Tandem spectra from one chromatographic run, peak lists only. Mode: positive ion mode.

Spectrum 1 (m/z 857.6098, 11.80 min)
data <- data.frame(mz = c(206.0658, 220.0814, 290.2475, 294.2788, 584.5031, 273.2207, 255.2104, 496.2898, 181.1587, 566.4925, 277.2522, 221.0849, 188.0552, 585.5069, 207.0692, 272.2369, 176.0916, 93.0696),
  intensity = c(100, 52, 27, 26, 18, 15, 11, 11, 11, 9, 7, 7, 6, 6, 6, 6, 6, 6))

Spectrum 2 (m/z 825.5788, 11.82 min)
data <- data.frame(mz = c(206.0657, 220.0813, 294.2788, 290.2474, 584.5026, 273.2205, 181.1584, 496.2886, 257.2261, 238.0919, 221.0848, 566.4922, 255.2105, 176.0916, 277.2523, 188.0551, 207.0691, 295.2822),
  intensity = c(100, 75, 31, 22, 17, 12, 10, 9, 9, 9, 8, 8, 8, 7, 7, 7, 6, 6))

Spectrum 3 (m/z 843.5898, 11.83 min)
data <- data.frame(mz = c(206.0656, 290.2474, 294.2787, 584.5026, 496.2897, 273.2204, 220.0811, 181.1585, 255.2104, 566.4929, 585.5060, 277.2525, 272.2366, 188.0551, 308.2577, 207.0692, 93.0696, 295.2826),
  intensity = c(100, 35, 25, 20, 17, 14, 12, 11, 8, 8, 7, 7, 6, 6, 6, 6, 5, 5))

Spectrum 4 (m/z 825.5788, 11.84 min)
data <- data.frame(mz = c(807.5722, 808.5750, 584.5031, 805.5917, 789.5609, 806.5951, 496.2896, 585.5062, 566.4922, 602.5142, 790.5634, 627.4199, 809.5856, 294.2789, 603.5159),
  intensity = c(100, 54, 33, 23, 18, 16, 12, 10, 9, 8, 7, 5, 4, 4, 4))

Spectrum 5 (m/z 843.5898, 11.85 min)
data <- data.frame(mz = c(825.5820, 807.5719, 826.5855, 808.5740, 823.5910, 789.5613, 584.5034, 824.5803, 496.2897, 602.5135, 811.5656),
  intensity = c(100, 62, 44, 22, 12, 9, 8, 6, 6, 5, 4))

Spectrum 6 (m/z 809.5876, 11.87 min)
data <- data.frame(mz = c(791.5762, 792.5795, 480.2951, 568.5074, 727.4594, 586.5178, 728.4630, 613.4051, 790.5645, 569.5118, 789.4176, 773.5640, 481.2989, 790.4188, 585.5078, 257.2255, 789.5612, 584.5022),
  intensity = c(100, 49, 19, 17, 11, 10, 9, 7, 6, 6, 6, 4, 4, 4, 4, 4, 4, 3))

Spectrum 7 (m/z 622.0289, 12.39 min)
data <- data.frame(mz = c(540.0051, 477.9885, 558.0116, 541.0065, 393.9685, 522.7214, 455.9826, 475.9886, 300.7270, 304.1079, 415.9702, 455.7997, 424.1875, 576.8118, 505.8253, 513.2084, 211.0258, 537.7231),
  intensity = c(100, 21, 18, 14, 9, 8, 8, 8, 7, 6, 6, 6, 6, 6, 6, 5, 5, 5))

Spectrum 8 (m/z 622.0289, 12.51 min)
data <- data.frame(mz = c(540.0048, 477.9904, 558.0125, 541.0065, 393.9692, 455.9810, 280.3250, 280.9895, 534.1717, 392.6809, 293.1688, 603.8766, 215.0497, 345.9490, 489.7717, 242.1287, 448.8823, 205.1432),
  intensity = c(100, 21, 17, 9, 8, 6, 5, 5, 5, 5, 5, 5, 5, 5, 4, 4, 4, 4))

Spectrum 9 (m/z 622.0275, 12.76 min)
data <- data.frame(mz = c(540.0053, 477.9879, 558.0134, 475.9951, 541.0048, 364.2137, 480.9017, 393.9670, 288.2261, 454.3228, 522.8020, 263.9312, 197.9653, 537.8134, 188.7791, 206.9085),
  intensity = c(100, 20, 16, 11, 8, 8, 6, 6, 5, 5, 5, 5, 5, 5, 4, 4))

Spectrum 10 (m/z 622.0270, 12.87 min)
data <- data.frame(mz = c(540.0052, 477.9883, 558.0151, 455.9875, 541.0070, 393.9682, 475.9898, 243.2308, 259.1814, 348.1154, 218.9333, 184.2133, 229.9136, 235.1617, 260.2793),
  intensity = c(100, 21, 15, 14, 9, 8, 5, 5, 5, 5, 4, 4, 4, 4, 4))

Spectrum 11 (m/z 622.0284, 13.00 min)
data <- data.frame(mz = c(540.0054, 477.9890, 558.0103, 541.0053, 455.9789, 393.9673, 179.0346, 543.8023, 436.3941, 354.3929, 190.9553),
  intensity = c(100, 25, 15, 15, 9, 6, 5, 5, 5, 5, 4))

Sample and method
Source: Ostreopsis
Instrument: LTQ Orbitrap Elite
Preparation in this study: Culture supernatant extracted by solid phase extraction on PPL at pH 2 or pH 8, eluted with methanol; LC-MS/MS on LTQ Orbitrap Elite, HCD 25 fragmentation in some runs.
Run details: material: culture supernatant; method: HCD 25 fragmentation; extract: PPL solid phase extraction at pH 2
Data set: Non-targted LC-MS/MS of Ostreopsis exometabolome from culture PPL extracts and PLTX standard
